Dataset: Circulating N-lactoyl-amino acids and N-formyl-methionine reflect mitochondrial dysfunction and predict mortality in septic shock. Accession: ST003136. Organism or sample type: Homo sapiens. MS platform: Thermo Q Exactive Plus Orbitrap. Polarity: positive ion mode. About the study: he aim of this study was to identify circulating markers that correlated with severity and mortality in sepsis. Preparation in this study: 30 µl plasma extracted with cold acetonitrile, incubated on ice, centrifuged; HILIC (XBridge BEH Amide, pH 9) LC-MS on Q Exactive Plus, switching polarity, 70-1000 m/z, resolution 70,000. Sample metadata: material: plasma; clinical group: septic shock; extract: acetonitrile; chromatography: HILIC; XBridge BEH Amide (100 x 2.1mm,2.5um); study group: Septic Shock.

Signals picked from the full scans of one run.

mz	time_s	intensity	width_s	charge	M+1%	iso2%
254.009	87	1.1e6	4	-	-	-
185.115	87	1.1e6	4	-	-	-
166.086	87	1.1e6	4	-	-	-
134.060	87	4.9e5	4	-	-	-
279.232	87	4.9e5	5	-	-	-
118.086	87	4.0e5	6	-	-	-
118.065	87	3.9e5	6	-	-	-
250.018	87	3.0e5	5	-	-	-
183.079	87	2.5e5	5	-	-	-
207.159	88	1.2e6	5	-	-	-
172.133	88	9.6e5	5	-	-	-
266.080	88	9.0e5	5	-	-	-
90.064	88	8.6e5	3	-	-	-
581.239	88	7.6e5	3	1	41	-
142.123	88	6.0e5	5	-	-	-
130.086	88	4.5e5	5	-	-	-
183.102	88	4.1e5	3	-	-	-
169.097	88	3.6e5	5	-	-	-
283.108	88	3.6e5	6	-	-	-
146.060	88	3.5e5	6	-	-	-
128.107	88	2.1e5	7	-	-	-
182.081	89	1.2e6	8	1	11	-
790.574	89	1.2e6	6	1	59	-
80.049	89	9.9e5	19	-	-	-
149.117	89	9.6e5	6	-	-	-
830.568	89	9.4e5	6	1	58	-
816.590	89	5.7e5	5	-	-	-
87.397	89	5.0e5	8	-	-	-
325.248	89	4.7e5	6	-	-	-
251.185	89	3.8e5	6	-	-	-
124.999	89	3.6e5	5	-	-	-
860.616	89	3.4e5	5	-	-	-
98.984	89	3.4e5	5	-	-	-
846.637	89	3.4e5	5	-	-	-
850.668	89	3.3e5	9	-	-	-
227.164	89	3.0e5	7	-	-	-
822.635	90	1.2e6	7	1	60	28
804.554	90	8.5e5	6	1	66	-
89.952	90	8.5e5	6	-	-	-
820.583	90	7.8e5	5	1	45	-
87.509	90	7.7e5	5	-	-	-
750.544	90	6.6e5	6	1	34	-
363.216	90	6.4e5	6	-	-	-
848.652	90	6.1e5	6	1	39	-
85.397	90	4.4e5	6	-	-	-
764.558	90	4.2e5	6	1	40	-
822.598	90	4.2e5	6	1	35	-
85.173	90	3.8e5	7	-	-	-
92.843	90	3.2e5	5	-	-	-
876.681	90	3.1e5	9	1	76	-
778.538	90	3.0e5	7	-	-	-
195.639	90	2.8e5	5	-	-	-
88.399	90	2.6e5	6	-	-	-
824.613	90	2.3e5	7	-	-	-
85.508	90	2.1e5	6	-	-	-
874.666	90	1.8e5	9	-	-	-
778.576	90	1.3e5	9	-	-	-
71.072	90	1.2e5	7	-	-	-
88.511	90	1.2e5	7	-	-	-
84.619	91	6.9e5	5	-	-	-
86.726	91	6.0e5	6	-	-	-
748.527	91	4.0e5	6	1	51	-
792.552	91	4.0e5	6	1	48	-
137.071	91	3.8e5	9	-	-	-
84.506	91	3.7e5	5	-	-	-
86.096	91	3.5e5	16	-	-	-
752.559	91	3.5e5	9	-	-	-
724.526	91	3.5e5	7	1	32	-
776.559	91	2.4e5	5	-	-	-
90.400	91	2.1e5	7	-	-	-
768.553	92	1.1e6	7	1	45	-
98.984	92	7.5e5	9	-	-	-
770.567	92	6.9e5	7	1	59	-
84.060	92	5.5e5	6	-	-	-
754.539	92	4.7e5	7	1	32	-
766.538	92	4.1e5	7	1	41	-
90.289	92	3.6e5	8	-	-	-
153.067	92	3.3e5	6	-	-	-
87.621	92	3.1e5	6	-	-	-
851.669	92	2.0e5	9	1	72	-
82.506	92	1.4e5	7	-	-	-
740.523	94	9.0e5	6	1	46	-
125.000	94	7.9e5	9	-	-	-
189.639	94	5.4e5	7	-	-	-
764.523	94	5.4e5	7	1	59	-
211.144	94	4.7e5	8	-	-	-
135.101	94	4.1e5	15	-	-	-
81.393	94	4.0e5	5	-	-	-
138.091	94	2.6e5	9	-	-	-
431.315	94	2.3e5	3	-	-	-
189.890	94	1.9e5	7	-	-	-
85.841	94	1.9e5	8	-	-	-
716.558	94	1.6e5	5	-	-	-
196.647	94	1.2e5	6	-	-	-
706.537	95	1.2e6	6	1	28	-
716.523	95	1.1e6	6	1	42	-
326.378	95	8.8e5	3	-	-	-
130.065	95	7.2e5	7	-	-	-
772.619	95	7.0e5	8	1	39	-
742.537	95	7.0e5	6	1	46	-
193.143	95	6.0e5	6	-	-	-
718.573	95	5.9e5	7	1	46	-
159.101	95	5.4e5	5	-	-	-
798.563	95	4.5e5	5	-	-	-
720.588	95	4.2e5	8	1	41	-
139.075	95	4.1e5	5	-	-	-
194.139	95	4.0e5	6	-	-	-
815.629	95	3.9e5	10	-	-	-
84.730	95	3.8e5	7	-	-	-
800.614	95	3.6e5	9	-	-	-
177.112	95	3.1e5	6	-	-	-
772.549	95	2.8e5	6	-	-	-
234.133	95	2.5e5	5	-	-	-
720.552	95	2.3e5	6	-	-	-
828.610	95	2.2e5	7	-	-	-
878.698	95	1.9e5	14	-	-	-
210.112	95	1.9e5	8	-	-	-
81.617	95	1.8e5	6	-	-	-
191.081	95	1.5e5	19	-	-	-
140.011	95	1.2e5	13	-	-	-
298.347	96	1.3e6	4	1	23	-
329.232	96	7.2e5	5	-	-	-
718.535	96	3.6e5	6	-	-	-
184.068	96	3.1e5	14	-	-	-
143.107	96	2.7e5	7	-	-	-
800.577	96	1.9e5	5	-	-	-
758.627	97	1.3e6	10	-	-	-
691.266	97	1.3e6	5	-	-	-
230.248	97	1.3e6	4	1	16	-
809.650	97	1.1e6	5	1	39	-
78.173	97	1.1e6	7	-	-	-
757.621	97	1.1e6	6	-	-	-
673.528	97	8.9e5	5	1	42	-
676.275	97	8.4e5	4	1	26	-
727.574	97	8.3e5	5	1	39	-
398.326	97	7.1e5	5	-	-	-
783.636	97	6.1e5	5	1	72	-
197.128	97	5.5e5	6	-	-	-
366.103	97	5.4e5	6	-	-	-
231.113	97	5.4e5	7	-	-	-
428.374	97	4.7e5	5	-	-	-
647.512	97	4.3e5	5	-	-	-
78.285	97	4.1e5	5	-	-	-
715.574	97	3.4e5	4	-	-	-
904.589	97	3.4e5	5	1	66	-
799.668	97	3.3e5	7	1	52	-
78.061	97	3.3e5	5	-	-	-
687.544	97	3.1e5	4	-	-	-
582.213	97	2.9e5	5	-	-	-
422.326	97	2.9e5	4	-	-	-
755.606	97	2.9e5	5	-	-	-
777.584	97	2.8e5	5	-	-	-
75.059	97	2.8e5	5	-	-	-
72.081	97	2.6e5	56	-	-	-
448.342	97	2.4e5	4	-	-	-
627.535	97	2.3e5	5	1	49	-
213.160	97	2.2e5	6	-	-	-
368.100	97	2.2e5	6	-	-	-
312.043	97	2.2e5	5	-	-	-
167.107	97	2.1e5	7	-	-	-
81.064	97	2.1e5	5	-	-	-
218.121	97	1.9e5	5	-	-	-
498.289	97	1.8e5	5	-	-	-
717.556	97	1.7e5	10	-	-	-
227.139	97	1.6e5	7	-	-	-
165.112	97	1.5e5	8	-	-	-
196.154	97	1.4e5	7	-	-	-
90.091	97	1.4e5	11	-	-	-
840.623	97	1.4e5	9	-	-	-
582.295	97	1.2e5	9	-	-	-
796.525	97	1.2e5	13	-	-	-
284.116	97	1.1e5	18	-	-	-
125.096	97	1.1e5	6	-	-	-
209.128	97	1.0e5	7	-	-	-
216.159	97	1.0e5	7	-	-	-
500.304	98	1.3e6	6	1	28	-
517.331	98	1.2e6	6	1	29	-
464.283	98	7.5e5	6	1	28	-
372.311	98	6.3e5	4	-	-	-
482.293	98	5.2e5	6	-	-	-
844.653	98	2.8e5	9	1	51	-
818.637	98	2.6e5	8	1	44	-
152.128	98	1.9e5	9	-	-	-
592.470	98	1.7e5	4	-	-	-
842.635	98	1.7e5	6	-	-	-
805.619	98	1.6e5	5	-	-	-
85.028	98	1.5e5	4	-	-	-
90.183	98	1.4e5	5	-	-	-
797.654	98	1.4e5	5	-	-	-
300.134	98	1.3e5	7	-	-	-
221.092	98	1.0e5	18	-	-	-
816.621	99	7.4e5	8	1	45	-
100.076	99	5.0e5	5	-	-	-
550.387	99	4.0e5	6	-	-	-
157.083	99	3.7e5	6	-	-	-
365.232	99	2.9e5	6	-	-	-
572.371	99	2.1e5	5	-	-	-
380.361	99	1.8e5	5	-	-	-
285.124	99	1.7e5	23	-	-	-
199.144	99	1.6e5	7	-	-	-
124.043	99	1.5e5	9	-	-	-
301.118	99	1.2e5	7	-	-	-
109.101	99	1.0e5	20	-	-	-
224.128	99	8.2e4	8	-	-	-
197.001	99	8.1e4	40	-	-	-
370.295	101	1.3e6	6	1	25	-
583.255	101	9.7e5	6	1	36	-
299.139	101	9.0e5	6	1	16	-
358.295	101	8.7e5	5	1	15	-
570.356	101	6.3e5	6	1	36	-
179.128	101	5.2e5	12	-	-	-
140.107	101	4.3e5	5	-	-	-
548.370	101	3.3e5	6	-	-	-
104.106	101	1.6e5	7	-	-	-
166.053	101	1.5e5	11	-	-	-
538.386	101	1.2e5	7	-	-	-
200.997	101	1.0e5	35	-	-	-
408.311	101	1.0e5	7	-	-	-
582.424	102	3.1e5	4	-	-	-
580.409	102	2.8e5	5	-	-	-
566.321	102	2.2e5	4	-	-	-
164.071	102	8.9e4	12	-	-	-
157.975	102	5.0e4	16	-	-	-
344.279	103	1.3e6	5	-	-	-
991.671	103	1.2e6	5	1	44	-
526.292	103	8.2e5	6	1	29	-
578.392	103	5.1e5	5	-	-	-
104.107	103	4.4e5	5	-	-	-
534.295	103	3.9e5	5	1	30	-
508.340	103	3.4e5	6	-	-	-
124.083	103	2.7e5	5	-	-	-
302.215	103	1.9e5	5	-	-	-
366.264	103	1.7e5	6	-	-	-
71.072	103	7.0e4	5	-	-	-
554.393	104	1.2e6	6	1	33	-
504.308	104	1.7e5	6	-	-	-
279.159	104	6.0e4	47	-	-	-
482.360	105	1.2e6	6	1	25	-
480.309	105	1.2e6	6	1	28	-
184.060	105	6.9e5	11	1	11	-
416.316	105	6.0e5	6	1	33	-
879.701	105	7.0e4	10	-	-	-
80.049	107	7.5e5	44	-	-	-
140.107	107	4.6e5	7	-	-	-
330.264	107	1.8e5	8	-	-	-
500.276	107	1.0e5	7	-	-	-
369.351	107	9.8e4	17	-	-	-
243.049	107	6.0e4	12	-	-	-
848.768	107	5.6e4	5	-	-	-
454.292	108	7.0e5	8	1	20	-
112.076	108	6.2e5	13	-	-	-
195.113	108	3.6e5	13	-	-	-
201.044	108	3.1e5	11	-	-	-
132.102	108	2.9e5	12	-	-	-
192.105	108	1.4e5	12	-	-	-
872.769	108	1.4e5	23	-	-	-
92.037	108	8.6e4	51	-	-	-
715.573	108	8.4e4	5	-	-	-
161.117	108	7.4e4	12	-	-	-
784.640	108	7.3e4	16	-	-	-
170.117	108	5.8e4	10	-	-	-
468.308	109	7.9e5	7	1	24	-
111.055	109	1.3e5	19	-	-	-
102.055	109	7.5e4	14	-	-	-
324.099	109	6.9e4	8	-	-	-
175.034	109	6.9e4	8	-	-	-
500.304	110	7.0e5	8	-	-	-
218.092	110	6.7e5	14	1	16	-
126.091	110	6.5e5	12	-	-	-
517.330	110	5.9e5	8	-	-	-
130.086	110	3.6e5	14	-	-	-
482.294	110	2.8e5	16	-	-	-
673.527	110	2.0e5	7	1	38	-
398.326	110	1.9e5	6	-	-	-
182.069	110	1.2e5	8	-	-	-
522.287	110	1.2e5	10	-	-	-
157.076	110	1.0e5	18	-	-	-
902.814	110	1.0e5	28	-	-	-
166.032	110	1.0e5	25	-	-	-
476.277	110	1.0e5	7	-	-	-
647.512	110	9.9e4	7	-	-	-
898.784	110	7.9e4	31	-	-	-
591.318	110	7.6e4	17	-	-	-
127.112	110	7.5e4	13	-	-	-
180.102	110	6.6e4	41	-	-	-
149.071	110	6.2e4	36	-	-	-
333.075	110	5.7e4	7	-	-	-
170.071	110	5.7e4	8	-	-	-
394.295	110	5.7e4	6	-	-	-
244.942	110	5.4e4	10	-	-	-
86.060	111	5.3e5	10	-	-	-
115.050	111	2.6e5	11	-	-	-
169.097	111	2.5e5	11	-	-	-
192.159	111	2.5e5	11	-	-	-
145.076	111	2.2e5	17	-	-	-
372.311	111	1.7e5	7	-	-	-
237.069	111	1.5e5	13	-	-	-
434.311	111	1.2e5	8	-	-	-
214.053	111	1.1e5	12	-	-	-
89.071	111	1.1e5	10	-	-	-
245.087	111	1.0e5	7	-	-	-
124.076	111	8.9e4	19	-	-	-
873.773	111	8.0e4	30	-	-	-
330.246	111	7.1e4	7	-	-	-
115.087	111	6.4e4	7	-	-	-
589.302	111	5.7e4	6	-	-	-
833.650	111	5.6e4	6	-	-	-
136.076	111	5.6e4	20	-	-	-
915.810	111	5.1e4	18	-	-	-
126.012	113	1.1e6	15	-	-	-
213.098	113	9.6e5	15	1	9	-
123.055	113	5.2e5	5	-	-	-
303.123	113	2.6e5	12	-	-	-
185.103	113	1.4e5	12	-	-	-
70.029	113	1.0e5	12	-	-	-
900.800	113	9.0e4	30	1	67	-
125.004	113	8.9e4	17	-	-	-
246.068	114	6.4e5	12	-	-	-
227.060	114	3.0e5	11	-	-	-
172.097	114	2.3e5	16	-	-	-
358.295	114	2.2e5	11	-	-	-
190.090	114	2.1e5	13	-	-	-
198.033	114	1.9e5	10	-	-	-
158.060	114	1.5e5	17	-	-	-
89.059	114	1.0e5	7	-	-	-
206.051	114	1.0e5	22	-	-	-
165.048	114	7.1e4	18	-	-	-
196.097	114	6.7e4	11	-	-	-
267.052	115	4.9e5	12	-	-	-
132.068	115	2.5e5	14	-	-	-
208.057	115	2.5e5	15	-	-	-
874.785	115	2.2e5	41	1	62	-
154.086	115	2.2e5	17	-	-	-
129.139	115	2.1e5	10	-	-	-
876.799	115	1.3e5	44	-	-	-
284.207	115	9.0e4	10	-	-	-
132.044	115	9.0e4	19	-	-	-
183.065	115	7.8e4	11	-	-	-
511.115	115	6.6e4	7	-	-	-
726.560	115	6.5e4	13	-	-	-
169.133	115	5.7e4	33	-	-	-
235.080	115	5.6e4	13	-	-	-
206.067	115	5.0e4	18	-	-	-
81.053	115	4.9e4	34	-	-	-
123.055	116	7.6e5	9	1	8	-
178.090	116	2.8e5	12	-	-	-
142.086	116	2.1e5	18	-	-	-
328.204	116	1.9e5	15	-	-	-
199.144	116	1.3e5	15	-	-	-
157.134	116	1.3e5	11	-	-	-
141.066	116	9.2e4	12	-	-	-
205.086	116	9.1e4	52	-	-	-
188.128	116	8.7e4	18	-	-	-
261.131	116	8.3e4	12	-	-	-
161.018	116	5.7e4	10	-	-	-
412.306	116	5.3e4	34	-	-	-
175.087	117	1.1e6	17	1	12	-
224.061	117	3.0e5	16	-	-	-
270.127	117	2.2e5	13	-	-	-
247.051	117	1.9e5	8	-	-	-
263.025	117	1.2e5	10	-	-	-
328.233	117	9.9e4	16	-	-	-
413.110	117	9.7e4	16	-	-	-
168.065	117	9.1e4	21	-	-	-
252.116	117	7.5e4	11	-	-	-
240.181	117	7.4e4	11	-	-	-
207.072	117	7.3e4	13	-	-	-
145.097	117	6.0e4	11	-	-	-
327.008	117	4.8e4	15	-	-	-
133.101	119	6.1e5	15	1	11	-
371.227	119	5.2e5	16	1	14	-
283.122	119	4.7e5	13	-	-	-
215.110	119	1.7e5	16	-	-	-
212.149	119	1.1e5	10	-	-	-
497.236	119	1.0e5	17	-	-	-
119.090	119	1.0e5	15	-	-	-
177.112	119	8.5e4	12	-	-	-
723.541	119	8.5e4	13	-	-	-
321.131	119	7.6e4	11	-	-	-
459.280	119	7.1e4	13	-	-	-
184.170	119	6.4e4	6	-	-	-
460.311	119	6.2e4	13	-	-	-
541.262	119	5.5e4	16	-	-	-
223.053	120	1.2e6	22	1	8	-
327.201	120	9.9e5	15	-	-	-
256.175	120	9.5e5	13	1	13	-
174.112	120	9.3e5	11	1	8	-
89.060	120	1.8e5	12	-	-	-
133.086	120	1.6e5	13	-	-	-
566.321	120	1.5e5	29	-	-	-
393.209	120	1.4e5	16	-	-	-
365.157	120	1.4e5	15	-	-	-
173.071	120	1.4e5	28	-	-	-
81.045	120	1.2e5	76	-	-	-
227.175	120	1.1e5	12	-	-	-
217.105	120	1.1e5	11	-	-	-
181.043	120	1.0e5	16	-	-	-
562.327	120	9.0e4	17	-	-	-
144.982	120	8.2e4	39	-	-	-
147.055	120	7.2e4	41	-	-	-
